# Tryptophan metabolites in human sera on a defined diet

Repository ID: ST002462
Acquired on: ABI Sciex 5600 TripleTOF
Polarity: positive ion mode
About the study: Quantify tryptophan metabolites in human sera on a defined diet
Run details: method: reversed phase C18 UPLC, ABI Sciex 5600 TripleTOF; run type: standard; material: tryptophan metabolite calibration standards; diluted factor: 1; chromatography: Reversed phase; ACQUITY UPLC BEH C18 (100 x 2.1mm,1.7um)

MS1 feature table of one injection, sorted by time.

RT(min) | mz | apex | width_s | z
2.00 | 144.998 | 8.3e1 | 16 | -
2.00 | 105.965 | 8.1e1 | 39 | -
2.00 | 221.213 | 7.3e1 | 11 | -
2.00 | 174.979 | 7.2e1 | 16 | -
2.00 | 209.148 | 7.1e1 | 18 | -
2.00 | 184.981 | 6.4e1 | 28 | -
2.03 | 129.067 | 1.4e2 | 25 | -
2.03 | 141.998 | 1.2e2 | 44 | -
2.03 | 94.073 | 1.0e2 | 44 | -
2.03 | 171.166 | 1.0e2 | 14 | -
2.03 | 229.244 | 7.9e1 | 25 | -
2.03 | 104.962 | 6.1e1 | 41 | -
2.03 | 176.110 | 3.7e1 | 23 | -
2.11 | 113.044 | 1.4e2 | 37 | -
2.11 | 115.096 | 1.3e2 | 30 | -
2.11 | 81.059 | 1.1e2 | 32 | -
2.11 | 218.130 | 1.0e2 | 53 | -
2.11 | 101.069 | 8.9e1 | 55 | -
2.11 | 81.076 | 8.4e1 | 55 | -
2.11 | 125.108 | 7.3e1 | 34 | -
2.11 | 74.065 | 7.3e1 | 51 | -
2.11 | 132.114 | 4.4e1 | 37 | -
2.15 | 223.933 | 2.2e2 | 28 | -
2.15 | 358.248 | 2.2e2 | 28 | -
2.15 | 207.197 | 2.1e2 | 14 | -
2.15 | 157.112 | 2.1e2 | 34 | -
2.15 | 182.982 | 2.1e2 | 28 | -
2.15 | 143.950 | 2.0e2 | 28 | -
2.15 | 223.192 | 1.9e2 | 21 | -
2.15 | 111.054 | 1.9e2 | 11 | -
2.15 | 217.028 | 1.9e2 | 28 | -
2.15 | 91.062 | 1.8e2 | 28 | -
2.15 | 119.965 | 1.7e2 | 14 | -
2.15 | 184.115 | 1.7e2 | 7 | -
2.15 | 182.102 | 1.7e2 | 21 | -
2.15 | 146.944 | 1.7e2 | 11 | -
2.15 | 95.981 | 1.7e2 | 32 | -
2.15 | 172.115 | 1.7e2 | 28 | -
2.15 | 141.178 | 1.7e2 | 30 | -
2.15 | 139.976 | 1.7e2 | 37 | -
2.15 | 107.058 | 1.6e2 | 14 | -
2.15 | 129.968 | 1.6e2 | 14 | -
2.15 | 109.038 | 1.6e2 | 16 | -
2.15 | 148.056 | 1.5e2 | 23 | -
2.15 | 155.019 | 1.4e2 | 30 | -
2.15 | 234.120 | 1.4e2 | 25 | -
2.15 | 125.999 | 1.4e2 | 9 | -
2.15 | 176.030 | 1.3e2 | 25 | -
2.15 | 173.982 | 1.3e2 | 23 | -
2.15 | 137.004 | 1.3e2 | 14 | -
2.15 | 99.126 | 1.3e2 | 21 | -
2.15 | 190.128 | 1.2e2 | 16 | -
2.15 | 100.120 | 1.2e2 | 32 | -
2.15 | 108.054 | 1.2e2 | 46 | -
2.15 | 153.107 | 1.2e2 | 60 | -
2.15 | 327.119 | 1.1e2 | 18 | -
2.15 | 127.160 | 1.1e2 | 46 | -
2.15 | 102.063 | 1.1e2 | 23 | -
2.15 | 200.096 | 1.1e2 | 48 | -
2.15 | 111.090 | 1.1e2 | 46 | -
2.15 | 85.108 | 1.1e2 | 76 | -
2.15 | 135.092 | 1.0e2 | 37 | -
2.15 | 235.232 | 1.0e2 | 64 | -
2.15 | 169.213 | 9.9e1 | 57 | -
2.15 | 368.351 | 9.8e1 | 55 | -
2.15 | 138.069 | 9.7e1 | 80 | -
2.15 | 359.338 | 9.6e1 | 21 | -
2.15 | 87.051 | 9.5e1 | 117 | -
2.15 | 105.080 | 9.1e1 | 44 | -
2.15 | 188.988 | 8.7e1 | 23 | -
2.15 | 79.059 | 7.9e1 | 28 | -
2.15 | 206.012 | 7.4e1 | 28 | -
2.15 | 157.138 | 7.2e1 | 14 | -
2.15 | 150.091 | 7.0e1 | 32 | -
2.19 | 142.100 | 7.4e1 | 14 | -
2.19 | 73.070 | 6.6e1 | 21 | -
2.23 | 234.889 | 2.1e2 | 18 | -
2.23 | 126.067 | 2.1e2 | 37 | -
2.23 | 290.894 | 2.0e2 | 11 | -
2.23 | 103.967 | 1.9e2 | 30 | -
2.23 | 369.361 | 1.8e2 | 14 | -
2.23 | 128.079 | 1.7e2 | 21 | -
2.23 | 260.915 | 1.6e2 | 11 | -
2.23 | 138.991 | 1.6e2 | 37 | -
2.23 | 213.947 | 1.5e2 | 120 | -
2.23 | 259.919 | 1.4e2 | 23 | -
2.23 | 197.114 | 1.4e2 | 30 | -
2.23 | 190.017 | 1.4e2 | 11 | -
2.23 | 255.261 | 1.3e2 | 18 | -
2.23 | 302.047 | 1.3e2 | 23 | -
2.23 | 273.923 | 1.3e2 | 14 | -
2.23 | 201.032 | 1.3e2 | 11 | -
2.23 | 146.947 | 1.2e2 | 97 | -
2.23 | 218.953 | 1.2e2 | 55 | -
2.23 | 166.105 | 1.2e2 | 51 | -
2.23 | 227.167 | 1.1e2 | 46 | -
2.23 | 185.948 | 9.8e1 | 44 | -
2.23 | 381.328 | 9.3e1 | 34 | -
2.23 | 100.049 | 9.3e1 | 16 | -
2.23 | 131.942 | 8.9e1 | 71 | -
